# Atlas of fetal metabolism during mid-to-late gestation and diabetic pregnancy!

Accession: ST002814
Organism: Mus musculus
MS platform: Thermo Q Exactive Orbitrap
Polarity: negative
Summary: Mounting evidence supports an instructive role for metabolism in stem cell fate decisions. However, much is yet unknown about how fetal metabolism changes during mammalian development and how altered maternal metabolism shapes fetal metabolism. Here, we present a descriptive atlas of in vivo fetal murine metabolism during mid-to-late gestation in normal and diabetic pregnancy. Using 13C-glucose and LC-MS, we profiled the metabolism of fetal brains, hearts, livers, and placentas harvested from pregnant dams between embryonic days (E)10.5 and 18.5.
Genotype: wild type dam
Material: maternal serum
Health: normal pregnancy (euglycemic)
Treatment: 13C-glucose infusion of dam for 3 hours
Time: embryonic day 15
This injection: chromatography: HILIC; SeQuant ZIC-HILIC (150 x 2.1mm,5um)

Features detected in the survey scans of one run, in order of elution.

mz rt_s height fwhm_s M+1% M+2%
199.0209 317 1.2e5 30 - -
643.0886 317 1.1e5 30 - -
199.0182 317 1.1e5 21 - -
293.1133 317 1.0e5 27 - -
182.9541 317 9.7e4 55 - -
607.1105 317 9.5e4 21 - -
599.1251 317 8.6e4 18 - -
78.9570 317 8.4e4 34 - -
162.9564 317 7.1e4 272 - -
821.1517 317 6.1e4 15 - -
203.0293 317 6.0e4 18 - -
199.0585 317 5.7e4 27 - -
843.1323 317 5.1e4 18 - -
99.0068 317 5.0e4 40 - -
371.0903 317 4.9e4 27 - -
182.9294 317 4.4e4 45 - -
738.1849 317 3.8e4 21 - -
441.0814 317 3.5e4 30 - -
254.5707 317 3.5e4 30 - -
606.1144 317 2.9e4 15 - -
376.0656 317 2.4e4 18 - -
167.0524 317 2.1e4 33 - -
199.0076 320 4.6e5 18 8 -
198.9600 320 4.2e5 30 - -
399.0511 320 1.8e5 24 - -
115.0020 320 1.2e5 40 - -
146.0806 320 1.2e5 30 - -
629.0926 320 8.7e4 27 - -
199.0138 320 6.6e4 48 - -
637.0804 320 5.2e4 24 - -
224.0365 320 4.7e4 37 - -
511.0397 320 4.3e4 30 - -
182.9286 320 3.9e4 62 - -
137.0259 320 3.6e4 111 - -
418.1102 320 2.8e4 21 - -
829.1367 320 2.8e4 12 - -
156.1014 320 2.8e4 114 - -
510.0433 320 2.6e4 27 - -
632.1711 320 2.5e4 27 - -
387.1048 320 2.1e4 12 - -
317.0169 323 3.3e5 21 9 -
190.9907 323 1.1e5 15 - -
199.0959 323 6.2e4 64 - -
502.0579 323 4.9e4 27 - -
398.0525 323 4.8e4 24 - -
297.0135 323 4.7e4 48 - -
363.0725 323 4.5e4 25 - -
184.9511 323 3.5e4 68 - -
581.0307 323 3.4e4 27 - -
105.0541 323 3.1e4 120 - -
433.0186 323 3.0e4 15 - -
102.0366 323 3.0e4 114 - -
261.0048 323 2.7e4 15 - -
393.1151 323 2.2e4 24 - -
287.0063 323 2.2e4 15 - -
410.1238 326 4.2e5 51 - -
171.0647 326 4.1e5 42 10 -
373.1000 326 1.6e5 30 27 18
116.0572 326 1.2e5 12 - -
99.0069 326 9.9e4 37 - -
443.0448 326 7.6e4 39 - -
391.0311 326 7.5e4 15 - -
197.0383 326 7.2e4 33 - -
429.0482 326 6.8e4 42 - -
190.9468 326 6.4e4 24 - -
111.0072 326 4.2e4 117 - -
442.1214 326 4.0e4 25 - -
197.0805 326 3.4e4 39 - -
129.0227 326 3.0e4 27 - -
102.0625 326 2.9e4 123 - -
157.0239 326 2.7e4 33 - -
129.0127 326 2.5e4 19 - -
114.9565 326 2.4e4 71 - -
241.1071 326 2.1e4 22 - -
369.0591 329 9.6e4 27 - -
632.1489 329 6.9e4 39 - -
187.0959 329 6.5e4 39 - -
152.9847 329 6.1e4 33 - -
127.0748 329 4.4e4 58 - -
265.0432 329 4.0e4 30 - -
117.0655 329 3.8e4 43 - -
195.0321 329 3.4e4 24 - -
163.0815 329 2.7e4 27 - -
221.0182 332 4.6e5 45 6 -
277.0237 332 2.3e5 24 - -
433.1210 332 2.2e5 27 20 10
128.0701 332 1.6e5 30 - -
182.9903 332 1.5e5 58 - -
116.0837 332 1.5e5 22 - -
194.0286 332 1.3e5 40 - -
191.0474 332 1.1e5 25 - -
116.0556 332 1.1e5 18 - -
265.0085 332 1.0e5 45 - -
96.9758 332 9.1e4 248 - -
381.0801 332 9.0e4 21 - -
373.0517 332 8.1e4 27 - -
190.9878 332 7.8e4 37 - -
116.0667 332 7.8e4 15 - -
435.0874 332 7.1e4 24 - -
116.0659 332 6.7e4 24 - -
191.0271 332 6.1e4 21 - -
129.0336 332 5.7e4 24 - -
465.0868 332 5.6e4 27 - -
184.9867 332 5.5e4 260 - -
451.0912 332 5.3e4 30 - -
306.0566 332 4.9e4 27 - -
129.0567 332 4.7e4 27 - -
353.0392 332 4.1e4 15 - -
94.9889 332 3.6e4 133 - -
412.1079 332 3.5e4 27 - -
116.0762 332 3.4e4 27 - -
359.0752 332 3.4e4 15 - -
218.0657 332 3.3e4 33 - -
95.0035 332 3.3e4 120 - -
295.9954 332 3.2e4 37 - -
413.0448 332 2.9e4 21 - -
385.0866 332 2.7e4 19 - -
603.0131 332 2.7e4 36 - -
402.9687 332 2.3e4 15 - -
152.9942 335 3.2e5 37 - -
199.1125 335 2.3e5 34 - -
420.1259 335 2.3e5 55 18 -
343.0516 335 1.2e5 24 - -
215.0548 335 1.0e5 37 - -
116.0377 335 1.0e5 18 - -
233.0766 335 1.0e5 30 - -
182.9542 335 9.8e4 43 - -
191.0460 335 8.1e4 37 - -
190.9496 335 7.7e4 21 - -
450.9782 335 7.3e4 31 - -
388.0795 335 5.2e4 27 - -
128.9784 335 3.8e4 40 - -
143.0446 335 3.6e4 37 - -
152.0216 335 3.6e4 40 - -
298.9549 335 3.4e4 27 - -
171.0398 335 3.0e4 58 - -
375.0213 335 2.4e4 15 - -
329.0865 335 2.2e4 21 - -
379.0995 338 1.1e5 21 - -
261.0111 338 5.9e4 21 - -
181.0350 338 4.8e4 40 - -
296.0723 338 4.4e4 24 - -
371.9729 338 4.2e4 43 - -
213.0003 338 3.3e4 19 - -
514.0963 338 2.4e4 21 - -
325.1830 338 2.1e4 21 - -
168.0763 341 3.3e5 31 9 7
199.0475 341 1.7e5 55 - -
480.1382 341 1.1e5 31 - -
239.5655 341 1.1e5 30 - -
165.0752 341 9.9e4 31 - -
214.0204 341 9.2e4 24 - -
253.0917 341 7.7e4 31 - -
453.1359 341 6.4e4 25 - -
197.0111 341 5.4e4 46 - -
379.9908 341 3.8e4 37 - -
89.0138 341 3.1e4 49 - -
362.1126 341 3.1e4 18 - -
349.0892 341 2.6e4 42 - -
381.2015 341 2.2e4 71 - -
380.9871 344 1.4e5 61 - -
114.0223 344 6.2e4 27 - -
199.0595 344 4.2e4 18 - -
166.0210 344 3.6e4 127 - -
377.0838 344 3.1e4 15 - -
387.1520 344 3.0e4 12 - -
318.9950 344 2.3e4 21 - -
294.9921 347 4.4e5 46 - -
105.0177 347 3.0e5 28 9 -
353.0717 347 2.2e5 18 - -
140.9847 347 8.5e4 43 - -
114.0410 347 8.2e4 18 - -
217.1068 347 6.7e4 37 - -
114.0872 347 6.4e4 21 - -
217.0706 347 5.4e4 43 - -
114.0587 347 4.7e4 15 - -
191.0279 347 4.4e4 28 - -
302.0538 347 4.1e4 21 - -
194.0407 347 3.9e4 15 - -
108.0278 347 3.5e4 27 - -
114.0579 347 3.3e4 15 - -
185.0749 347 2.9e4 37 - -
219.0499 347 2.5e4 21 - -
187.0346 347 2.5e4 15 - -
182.0647 347 2.3e4 21 - -
784.1464 347 2.0e4 12 - -
331.0898 350 3.0e5 18 - -
372.9691 350 1.8e5 40 15 -
153.0264 350 1.5e5 34 - -
122.9741 350 1.4e5 67 - -
293.9960 350 1.0e5 46 - -
283.0773 350 7.4e4 43 - -
180.0379 350 6.4e4 34 - -
171.0761 350 4.7e4 64 - -
304.0098 350 3.7e4 65 - -
243.0171 350 3.6e4 30 - -
182.9487 350 3.6e4 24 - -
613.1788 350 3.4e4 12 - -
151.0039 350 2.8e4 37 - -
135.9435 350 2.6e4 101 - -
300.1300 350 2.3e4 12 - -
147.0283 353 2.8e5 65 8 -
402.0918 353 2.5e5 18 - -
285.0805 353 1.9e5 21 - -
342.1325 353 1.4e5 28 - -
155.0003 353 1.0e5 24 - -
180.0908 353 9.0e4 21 - -
545.1873 353 6.0e4 18 - -
182.9789 353 6.0e4 15 - -
356.0824 353 5.3e4 25 - -
160.0058 353 5.2e4 37 - -
114.0503 353 4.0e4 12 - -
114.0434 353 3.9e4 18 - -
88.0477 353 3.9e4 21 - -
413.1345 353 3.8e4 28 - -
178.0163 353 3.8e4 37 - -
488.1356 353 3.4e4 12 - -
418.0659 353 2.9e4 12 - -
361.0058 353 2.9e4 28 - -
243.0862 353 2.9e4 61 - -
408.9833 353 2.8e4 15 - -
308.0562 353 2.6e4 21 - -
132.0650 353 2.5e4 31 - -
341.1438 353 2.4e4 15 - -
122.0231 353 2.4e4 46 - -
235.9523 353 2.3e4 46 - -
127.9974 353 2.2e4 34 - -
263.0987 356 4.4e5 21 11 -
202.0471 356 4.1e5 34 - -
300.0382 356 3.5e5 40 - -
151.0595 356 3.4e5 28 20 14
334.1007 356 3.0e5 21 15 -
399.0945 356 1.5e5 18 20 -
361.1392 356 1.1e5 15 - -
324.0710 356 1.1e5 28 32 -
594.2078 356 9.1e4 18 - -
137.0343 356 8.5e4 12 - -
189.0751 356 6.9e4 58 - -
966.4545 356 6.1e4 18 110 -
212.0220 356 5.9e4 24 - -
336.8970 356 5.5e4 31 - -
537.1553 356 5.5e4 15 - -
586.1757 356 5.4e4 15 - -
352.1345 356 5.1e4 25 - -
966.6773 356 4.8e4 46 - -
369.1761 356 4.1e4 25 - -
333.0109 356 3.9e4 18 - -
184.9512 356 3.6e4 65 - -
350.0748 356 3.5e4 22 - -
128.0086 356 3.3e4 22 - -
289.0612 356 3.2e4 47 - -
88.0609 356 3.2e4 25 - -
162.0392 356 2.9e4 18 - -
227.0217 356 2.8e4 21 - -
184.9528 356 2.6e4 46 - -
869.7082 356 2.5e4 28 - -
255.0338 356 2.3e4 18 - -
232.0636 356 2.3e4 27 - -
602.2395 356 2.2e4 12 - -
229.0704 356 2.0e4 52 - -
156.0764 356 2.0e4 15 - -
277.0852 360 3.2e5 22 22 11
354.0304 360 2.5e5 18 11 -
170.9954 360 2.3e5 68 - -
305.0101 360 1.8e5 25 - -
252.1077 360 1.4e5 22 - -
114.0181 360 1.2e5 31 - -
115.0020 360 9.6e4 25 - -
209.0654 360 9.1e4 31 - -
966.3439 360 7.6e4 37 - -
295.0830 360 7.1e4 22 - -
180.0007 360 6.6e4 22 - -
163.0385 360 5.7e4 27 - -
216.0861 360 5.5e4 28 - -
204.0286 360 5.3e4 34 - -
405.1026 360 5.1e4 25 - -
966.2317 360 4.6e4 24 138 -
180.0719 360 4.3e4 21 - -
141.0653 360 3.6e4 22 - -
360.1414 360 3.5e4 12 - -
154.0696 360 3.4e4 18 - -
131.0284 360 3.4e4 18 - -
88.0169 360 3.3e4 18 - -
174.0759 360 2.9e4 28 - -
144.0650 360 2.9e4 68 - -
247.0812 360 2.8e4 31 - -
156.0651 360 2.4e4 49 - -
244.1178 360 2.2e4 37 - -
260.1130 360 2.2e4 34 - -
310.1285 360 1.9e4 21 - -
132.0286 363 2.9e5 40 - -
229.0469 363 2.5e5 22 - -
220.0813 363 1.5e5 25 - -
522.2431 363 1.1e5 15 - -
346.1604 363 8.2e4 28 - -
544.2251 363 7.6e4 15 - -
339.1909 363 7.4e4 22 - -
362.0760 363 6.8e4 25 - -
215.0912 363 6.0e4 34 - -
180.1277 363 5.7e4 25 - -
520.2638 363 5.3e4 15 - -
401.1548 363 5.2e4 18 - -
159.0759 363 5.0e4 22 - -
473.2232 363 4.4e4 12 - -
495.2051 363 4.0e4 15 - -
869.8077 363 3.2e4 31 - -
180.5338 363 3.1e4 18 - -
246.0972 363 2.9e4 25 - -
342.1181 363 2.2e4 22 - -
341.1702 365 3.2e5 18 17 -
283.0673 365 2.9e5 25 12 -
290.0871 365 2.1e5 25 10 -
193.0704 365 1.4e5 31 - -
292.1504 365 9.1e4 18 - -
242.0398 365 5.3e4 37 - -
363.1519 365 5.1e4 15 - -
218.0211 365 4.6e4 31 - -
203.0505 365 4.0e4 25 - -
137.9850 365 4.0e4 25 - -
273.0274 365 3.2e4 18 - -
552.2572 365 3.1e4 12 - -
120.0650 365 3.1e4 28 - -
217.0814 365 3.1e4 18 - -
301.0417 365 3.0e4 40 - -
233.0655 365 2.9e4 43 - -
160.0963 365 2.9e4 22 - -
200.0547 365 2.8e4 12 - -
356.1185 365 2.7e4 15 - -
267.0823 365 1.9e4 12 - -
139.0417 368 4.5e5 25 - -
138.0383 368 3.7e5 25 - -
164.0372 368 2.8e5 18 - -
205.0703 368 1.2e5 31 - -
189.0867 368 1.1e5 25 - -
220.1177 368 1.1e5 28 - -
172.9564 368 1.0e5 56 - -
158.1170 368 7.4e4 25 - -
99.0435 368 6.8e4 28 - -
201.1230 368 5.9e4 49 - -
316.9795 368 5.9e4 31 - -
347.0568 368 5.6e4 12 - -
159.0394 368 5.5e4 22 - -
305.1454 368 4.5e4 12 - -
160.0599 368 4.1e4 25 - -
308.9939 368 3.8e4 25 - -
276.9304 368 3.4e4 59 - -
185.0053 368 3.1e4 13 - -
102.0262 368 2.9e4 31 - -
436.1205 368 2.7e4 15 - -
255.0586 368 2.6e4 12 - -
200.0660 368 2.3e4 12 - -
238.0060 368 2.2e4 15 - -
83.0123 368 2.1e4 25 - -
245.1131 372 1.2e5 22 - -
183.0266 372 1.1e5 28 - -
341.1200 372 8.3e4 16 - -
182.9962 372 5.4e4 105 - -
135.0699 372 4.4e4 31 - -
340.9846 372 4.1e4 13 - -
230.9955 372 4.0e4 37 - -
141.0153 372 3.7e4 15 - -
182.9277 372 3.2e4 31 - -
175.0234 372 3.0e4 31 - -
135.0325 372 2.3e4 31 - -
287.0510 375 3.4e5 22 15 -
367.0645 375 2.2e5 22 15 -
321.0552 375 8.9e4 16 - -
328.1244 375 6.1e4 19 - -
243.1226 375 5.5e4 25 - -
404.1042 375 4.7e4 13 - -
195.0736 375 4.4e4 16 - -
262.1221 375 4.2e4 22 - -
299.0729 375 4.0e4 13 - -
122.9659 375 3.5e4 56 - -
182.9308 375 3.3e4 43 - -
458.1148 375 2.3e4 13 - -
333.9937 375 2.0e4 16 - -
166.9606 378 2.4e5 43 - -
370.0754 378 1.2e5 16 - -
103.0021 378 1.2e5 49 - -
361.0623 378 1.0e5 19 - -
334.9903 378 8.7e4 31 - -
359.0968 378 6.0e4 28 - -
230.0155 378 5.2e4 19 - -
184.8927 378 4.9e4 133 - -
405.1508 378 4.1e4 16 - -
94.9545 378 3.5e4 130 - -
392.0570 378 3.4e4 13 - -
363.1016 378 3.4e4 13 - -
400.0892 378 3.1e4 13 - -
305.0980 378 2.7e4 22 - -
341.0360 378 2.4e4 13 - -
191.0547 381 4.8e5 40 7 -
303.0571 381 4.7e5 25 19 6
189.0015 381 4.4e5 19 - -
102.0545 381 4.0e5 25 - -
359.0467 381 3.4e5 28 15 -
331.0519 381 2.4e5 19 - -
167.0416 381 2.3e5 16 - -
378.1074 381 1.8e5 25 13 -
